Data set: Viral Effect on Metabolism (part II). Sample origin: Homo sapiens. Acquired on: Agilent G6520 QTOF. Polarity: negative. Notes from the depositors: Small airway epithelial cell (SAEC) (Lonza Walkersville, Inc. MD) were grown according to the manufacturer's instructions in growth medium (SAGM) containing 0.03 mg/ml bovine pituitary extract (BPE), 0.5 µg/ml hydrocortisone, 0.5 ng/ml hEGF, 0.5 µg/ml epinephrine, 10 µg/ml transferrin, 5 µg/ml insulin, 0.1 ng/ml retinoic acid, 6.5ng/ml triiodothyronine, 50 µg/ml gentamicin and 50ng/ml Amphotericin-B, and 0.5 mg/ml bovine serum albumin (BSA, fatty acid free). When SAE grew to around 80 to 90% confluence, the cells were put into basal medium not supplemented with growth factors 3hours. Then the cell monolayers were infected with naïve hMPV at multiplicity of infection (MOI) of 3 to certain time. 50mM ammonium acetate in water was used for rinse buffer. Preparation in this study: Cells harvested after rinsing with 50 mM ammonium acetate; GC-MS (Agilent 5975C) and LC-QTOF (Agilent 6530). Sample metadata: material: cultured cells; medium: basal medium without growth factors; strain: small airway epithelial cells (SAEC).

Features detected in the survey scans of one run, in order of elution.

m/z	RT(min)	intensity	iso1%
511.269	20.50	1.4e3	-
406.249	20.50	1.2e3	-
485.270	20.52	1.3e3	-
130.997	20.52	1.2e3	-
445.289	20.53	1.5e3	-
451.311	20.53	1.4e3	-
516.020	20.60	2.2e3	-
132.998	20.60	2.1e3	-
436.284	20.60	1.3e3	-
211.064	20.60	1.2e3	-
263.039	20.65	1.8e3	-
485.260	20.65	1.4e3	-
592.332	20.68	1.4e3	60
492.331	20.68	1.2e3	-
287.222	20.72	1.9e3	-
301.236	20.77	2.0e3	-
225.077	20.77	1.3e3	-
881.025	20.78	1.2e3	-
477.329	20.80	1.8e3	-
635.361	20.80	1.2e3	-
255.022	20.82	1.5e3	-
253.217	20.82	1.3e3	-
198.955	20.82	1.2e3	-
409.280	20.83	1.8e3	-
417.270	20.83	1.8e3	-
248.974	20.93	1.7e3	-
445.286	20.93	1.4e3	-
583.345	20.95	1.9e3	-
287.045	20.95	1.4e3	-
274.051	20.95	1.2e3	-
474.287	20.97	1.4e3	-
431.274	20.97	1.3e3	-
489.287	20.98	2.0e3	-
261.128	20.98	1.3e3	-
167.027	21.05	1.6e3	-
297.034	21.05	1.2e3	-
248.973	21.07	1.9e3	-
297.202	21.07	1.8e3	-
334.145	21.08	1.4e3	-
214.915	21.13	2.1e3	-
511.295	21.13	1.3e3	-
180.996	21.15	1.5e3	-
415.276	21.15	1.2e3	-
463.295	21.17	2.4e3	40
130.997	21.18	1.3e3	-
474.277	21.18	1.3e3	-
274.053	21.20	1.3e3	-
256.961	21.20	1.2e3	-
369.102	21.22	1.2e3	-
220.067	21.27	1.7e3	-
415.282	21.30	1.3e3	-
460.306	21.35	1.4e3	-
334.143	21.35	1.2e3	-
287.221	21.38	1.4e3	-
419.273	21.40	2.0e3	-
521.982	21.40	1.7e3	-
287.224	21.40	1.7e3	-
134.974	21.42	1.5e3	-
307.013	21.43	1.4e3	-
132.998	21.45	2.3e3	-
180.994	21.47	1.4e3	-
462.291	21.47	1.2e3	-
487.283	21.48	1.7e3	45
196.906	21.50	1.6e3	-
564.346	21.50	1.2e3	-
211.065	21.50	1.2e3	-
214.914	21.52	1.8e3	-
334.147	21.52	1.4e3	-
176.932	21.53	1.9e3	-
591.336	21.55	2.0e3	-
254.909	21.57	1.3e3	-
180.996	21.57	1.3e3	-
375.180	21.58	1.6e3	-
270.936	21.58	1.4e3	-
293.177	21.58	1.3e3	-
474.275	21.58	1.2e3	-
286.099	21.60	1.5e3	-
312.903	21.60	1.3e3	-
490.303	21.60	1.2e3	-
347.212	21.62	1.8e3	-
211.063	21.62	1.2e3	-
274.054	21.63	1.2e3	-
225.074	21.65	1.4e3	-
262.077	21.67	1.3e3	-
210.971	21.67	1.2e3	-
359.205	21.68	1.4e3	-
462.285	21.68	1.2e3	-
297.202	21.72	1.7e3	-
418.251	21.73	1.7e3	-
196.903	21.77	1.6e3	-
114.927	21.77	1.6e3	-
474.282	21.77	1.3e3	-
625.396	21.77	1.3e3	-
256.960	21.77	1.2e3	-
176.935	21.78	1.9e3	-
624.404	21.78	1.5e3	-
448.270	21.82	1.9e3	-
334.141	21.82	1.2e3	-
263.038	21.85	2.1e3	-
287.220	21.87	1.6e3	-
571.239	21.87	1.3e3	-
365.232	21.88	1.9e3	-
446.277	21.88	1.3e3	-
274.055	21.88	1.3e3	-
327.015	21.92	1.4e3	-
287.046	21.97	1.6e3	-
592.330	21.97	1.4e3	-
263.040	21.98	2.0e3	-
297.205	21.98	1.4e3	-
254.956	21.98	1.2e3	-
318.149	22.02	1.4e3	-
198.956	22.03	1.3e3	-
260.920	22.07	1.5e3	-
220.066	22.07	1.5e3	-
462.285	22.07	1.2e3	-
262.074	22.08	1.3e3	-
365.228	22.12	2.3e3	-
489.287	22.12	1.6e3	-
211.064	22.13	1.6e3	-
191.021	22.13	1.2e3	-
259.922	22.15	2.0e3	-
477.329	22.15	1.4e3	-
272.033	22.15	1.2e3	-
460.308	22.17	1.4e3	-
448.267	22.20	2.0e3	-
307.014	22.20	1.4e3	-
625.396	22.25	1.2e3	-
134.973	22.28	1.6e3	-
418.249	22.30	1.5e3	-
565.325	22.30	1.3e3	-
375.180	22.30	1.2e3	-
255.020	22.30	1.2e3	-
485.263	22.32	1.4e3	-
406.248	22.32	1.3e3	-
564.342	22.32	1.2e3	-
198.959	22.33	1.5e3	-
473.280	22.35	2.2e3	-
274.053	22.35	1.3e3	-
463.287	22.37	2.0e3	-
297.033	22.37	1.6e3	-
312.900	22.37	1.4e3	-
278.155	22.37	1.2e3	-
489.280	22.38	1.6e3	-
263.041	22.40	1.6e3	-
1041.041	22.42	1.9e3	-
365.236	22.42	1.8e3	-
968.002	22.42	1.8e3	-
359.201	22.42	1.4e3	-
1177.238	22.42	1.4e3	-
347.012	22.42	1.2e3	-
196.908	22.45	2.0e3	-
489.291	22.45	1.5e3	-
313.988	22.45	1.2e3	-
365.231	22.47	1.6e3	-
318.887	22.47	1.3e3	-
307.014	22.48	1.2e3	-
220.067	22.50	1.3e3	-
134.971	22.52	1.3e3	-
272.034	22.55	1.3e3	-
199.169	22.55	1.2e3	-
255.022	22.57	1.7e3	-
341.028	22.57	1.3e3	-
390.964	22.58	1.6e3	-
365.110	22.58	1.4e3	-
391.245	22.60	1.6e3	-
297.030	22.60	1.3e3	-
254.907	22.65	1.4e3	-
288.910	22.65	1.4e3	-
301.237	22.67	1.4e3	-
263.041	22.68	1.8e3	-
255.020	22.72	1.7e3	-
307.016	22.72	1.4e3	-
254.023	22.75	2.1e3	-
291.101	22.75	1.4e3	-
176.978	22.77	1.2e3	-
389.018	22.77	1.2e3	-
448.987	22.78	1.3e3	-
404.985	22.78	1.2e3	-
419.271	22.80	1.6e3	-
261.128	22.80	1.4e3	-
210.970	22.82	1.4e3	-
196.906	22.83	2.0e3	-
287.223	22.83	1.3e3	-
260.918	22.85	1.6e3	-
178.987	22.87	1.4e3	-
462.284	22.88	1.2e3	-
327.015	22.90	1.4e3	-
270.937	22.90	1.4e3	-
176.975	22.92	1.2e3	-
463.292	22.93	1.7e3	-
98.953	22.93	1.4e3	-
358.882	22.93	1.2e3	-
625.392	22.95	1.2e3	-
418.252	22.97	1.8e3	-
180.994	22.97	1.5e3	-
253.217	23.00	1.5e3	-
446.275	23.05	1.3e3	-
262.076	23.05	1.3e3	-
583.348	23.07	1.4e3	-
297.206	23.07	1.2e3	-
272.033	23.08	1.3e3	-
448.986	23.10	1.5e3	-
130.995	23.10	1.3e3	-
134.973	23.13	1.7e3	-
473.277	23.15	1.8e3	-
307.013	23.15	1.7e3	-
365.236	23.15	1.4e3	-
318.890	23.18	1.4e3	-
404.983	23.18	1.2e3	-
288.909	23.20	1.7e3	-
287.220	23.20	1.3e3	-
409.279	23.22	1.3e3	-
272.030	23.23	1.4e3	-
253.219	23.23	1.3e3	-
260.920	23.25	1.9e3	-
460.307	23.25	1.3e3	-
254.023	23.28	2.2e3	-
255.019	23.30	1.6e3	-
473.282	23.32	1.9e3	-
430.834	23.32	1.4e3	-
518.849	23.32	1.3e3	-
419.263	23.32	1.2e3	-
198.955	23.33	1.3e3	-
365.109	23.35	1.4e3	-
211.065	23.35	1.4e3	-
248.972	23.38	1.5e3	-
291.100	23.38	1.4e3	-
196.907	23.40	2.1e3	-
489.286	23.40	1.3e3	-
121.130	23.42	1.4e3	-
274.051	23.42	1.2e3	-
254.908	23.43	1.7e3	-
354.858	23.43	1.4e3	-
371.000	23.43	1.2e3	-
198.955	23.45	1.3e3	-
270.882	23.47	2.1e3	-
440.872	23.47	2.0e3	-
624.405	23.47	1.2e3	-
456.832	23.50	1.6e3	-
463.291	23.52	1.4e3	-
116.999	23.52	1.4e3	-
196.904	23.57	2.1e3	-
365.234	23.57	1.3e3	-
261.059	23.58	1.3e3	-
380.905	23.63	1.4e3	-
341.029	23.65	1.2e3	-
307.013	23.67	1.6e3	-
198.957	23.67	1.2e3	-
297.029	23.68	1.6e3	-
121.130	23.68	1.4e3	-
318.890	23.70	1.6e3	-
463.286	23.73	1.7e3	-
232.177	23.73	1.2e3	-
195.035	23.77	2.1e3	-
571.246	23.77	1.2e3	-
273.028	23.78	1.3e3	-
130.995	23.80	1.2e3	-
419.269	23.80	1.2e3	-
288.914	23.83	1.6e3	-
371.002	23.85	1.2e3	-
489.293	23.87	1.3e3	-
270.938	23.88	1.4e3	-
241.217	23.88	1.2e3	-
225.075	23.90	1.6e3	-
254.906	23.90	1.6e3	-
210.966	23.90	1.2e3	-
327.014	23.92	1.8e3	-
456.832	23.95	1.6e3	-
263.105	23.95	1.3e3	-
253.217	23.95	1.3e3	-
625.392	23.95	1.2e3	-
180.996	23.97	1.4e3	-
391.250	24.02	1.7e3	-
273.026	24.02	1.3e3	-
198.955	24.03	1.6e3	-
489.289	24.03	1.4e3	-
220.068	24.03	1.2e3	-
297.203	24.03	1.2e3	-
475.841	24.05	1.7e3	-
171.137	24.05	1.4e3	-
395.868	24.07	2.2e3	-
297.028	24.07	1.3e3	-
463.289	24.08	1.8e3	41
288.913	24.08	1.6e3	-
220.065	24.08	1.4e3	-
312.898	24.10	1.7e3	-
225.078	24.12	1.6e3	-
609.352	24.13	1.9e3	-
583.343	24.13	1.3e3	-
287.050	24.15	1.3e3	-
270.882	24.18	2.2e3	-
489.287	24.18	1.3e3	-
180.995	24.20	1.7e3	-
434.971	24.22	2.1e3	-
334.146	24.22	1.4e3	-
259.922	24.23	2.4e3	-
254.911	24.23	1.5e3	-
565.330	24.23	1.2e3	-
261.058	24.23	1.2e3	-
417.269	24.25	1.7e3	-
270.938	24.25	1.3e3	-
473.280	24.27	1.9e3	49
220.066	24.27	1.5e3	-
414.873	24.28	2.3e3	-
463.283	24.28	1.6e3	-
448.268	24.32	1.7e3	-
227.203	24.32	1.5e3	-
270.935	24.33	1.6e3	-
287.046	24.35	1.8e3	-
175.959	24.35	1.3e3	-
461.293	24.37	1.7e3	-
171.140	24.37	1.6e3	-
273.024	24.37	1.2e3	-
534.808	24.38	1.9e3	-
334.144	24.38	1.4e3	-
198.959	24.38	1.2e3	-
565.324	24.40	1.2e3	-
398.863	24.42	2.1e3	-
372.867	24.43	1.3e3	-
371.868	24.45	1.6e3	-
297.033	24.45	1.3e3	-
404.231	24.45	1.2e3	-
272.030	24.47	1.3e3	-
254.907	24.50	1.7e3	-
583.348	24.50	1.3e3	-
176.936	24.53	2.2e3	-
297.030	24.53	1.7e3	-
307.013	24.53	1.6e3	-
625.393	24.55	1.3e3	-
255.022	24.58	1.8e3	-
134.973	24.58	1.6e3	-
371.003	24.58	1.3e3	-
253.215	24.60	1.2e3	-
358.880	24.62	1.6e3	-
463.291	24.62	1.6e3	33
232.179	24.65	1.4e3	-
288.911	24.67	1.9e3	-
198.957	24.67	1.4e3	-
221.033	24.67	1.3e3	-
337.236	24.67	1.3e3	-
331.999	24.72	1.4e3	-
460.307	24.72	1.3e3	-
225.071	24.73	1.3e3	-
262.076	24.75	1.3e3	-
473.280	24.77	1.9e3	-
270.935	24.77	1.6e3	-
463.287	24.80	1.5e3	-
256.961	24.80	1.5e3	-
167.025	24.80	1.3e3	-
168.965	24.82	2.2e3	-
489.284	24.82	1.3e3	-
332.995	24.83	1.3e3	-
564.341	24.83	1.2e3	-
261.128	24.85	1.2e3	-
235.045	24.85	1.2e3	-
571.240	24.88	1.4e3	-
339.031	24.92	1.6e3	-
365.235	24.93	1.5e3	-
364.890	24.95	1.2e3	-
286.100	25.02	1.7e3	-
256.959	25.02	1.4e3	-
225.078	25.02	1.4e3	-
130.995	25.02	1.2e3	-
372.868	25.02	1.2e3	-
291.102	25.03	1.6e3	-
334.145	25.05	1.5e3	-
263.103	25.08	1.4e3	-
430.835	25.10	2.0e3	31
327.011	25.10	1.6e3	-
116.999	25.10	1.4e3	-
176.932	25.12	2.1e3	-
288.916	25.12	1.4e3	-
286.102	25.12	1.3e3	-
383.121	25.15	1.5e3	-
583.340	25.15	1.2e3	-
297.030	25.17	1.7e3	-
180.993	25.17	1.5e3	-
460.304	25.17	1.2e3	-
390.965	25.18	2.4e3	-
220.067	25.18	1.5e3	-
312.901	25.20	2.4e3	-
270.938	25.20	1.5e3	-
490.801	25.20	1.3e3	-
476.840	25.20	1.3e3	-
372.864	25.20	1.3e3	-
263.039	25.22	2.2e3	-
255.022	25.22	1.7e3	-
195.036	25.23	1.8e3	-
389.018	25.23	1.2e3	-
609.354	25.27	1.9e3	-
180.997	25.28	1.3e3	-
314.984	25.30	1.2e3	-
273.025	25.33	1.5e3	-
341.024	25.35	1.4e3	-
489.294	25.35	1.3e3	-
263.105	25.35	1.2e3	-
364.889	25.35	1.2e3	-
134.973	25.38	2.0e3	-
225.077	25.40	1.7e3	-
473.277	25.40	1.7e3	-
